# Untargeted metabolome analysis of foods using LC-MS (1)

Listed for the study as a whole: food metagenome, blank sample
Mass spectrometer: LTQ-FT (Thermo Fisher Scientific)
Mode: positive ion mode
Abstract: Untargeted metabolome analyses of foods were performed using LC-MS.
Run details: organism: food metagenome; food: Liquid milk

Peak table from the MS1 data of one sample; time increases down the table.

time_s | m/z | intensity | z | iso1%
2370 | 870.682 | 3.1e4 | - | -
2372 | 990.208 | 4.3e4 | - | -
2372 | 989.957 | 3.7e4 | 2 | 79
2372 | 864.675 | 3.5e4 | 2 | 65
2374 | 606.048 | 2.8e5 | 1 | 5
2374 | 807.396 | 2.5e5 | 3 | 132
2374 | 605.798 | 2.4e5 | 2 | 71
2374 | 866.743 | 2.2e5 | - | -
2374 | 867.029 | 1.2e5 | - | -
2374 | 758.652 | 1.0e5 | - | -
2374 | 1010.699 | 8.9e4 | 3 | 222
2374 | 866.457 | 8.9e4 | 1 | 20
2374 | 867.173 | 7.4e4 | - | -
2374 | 725.154 | 3.8e4 | - | -
2374 | 867.316 | 3.4e4 | - | -
2374 | 864.925 | 3.3e4 | - | -
2374 | 724.953 | 3.1e4 | - | -
2375 | 866.886 | 1.8e5 | - | -
2375 | 866.600 | 1.8e5 | 1 | 4
2375 | 1010.866 | 1.7e5 | 3 | 105
2375 | 758.526 | 1.3e5 | - | -
2375 | 758.401 | 1.1e5 | 2 | 53
2375 | 606.550 | 7.5e4 | - | -
2375 | 758.276 | 7.2e4 | 2 | 119
2375 | 1005.351 | 4.7e4 | - | -
2377 | 1013.644 | 6.1e4 | - | -
2377 | 1013.500 | 5.5e4 | - | -
2377 | 1013.356 | 4.6e4 | - | -
2377 | 1013.786 | 4.5e4 | - | -
2377 | 1005.208 | 4.4e4 | 1 | 19
2377 | 1005.780 | 3.7e4 | - | -
2377 | 1182.086 | 3.5e4 | 3 | 132
2377 | 1013.927 | 2.9e4 | - | -
2379 | 1005.636 | 4.8e4 | - | -
2383 | 542.141 | 5.0e4 | 3 | 94
2383 | 889.163 | 3.2e4 | 1 | 59
2383 | 692.014 | 2.6e4 | - | -
2385 | 1037.355 | 2.7e5 | 3 | 222
2385 | 889.592 | 2.4e5 | - | -
2385 | 889.449 | 2.0e5 | - | -
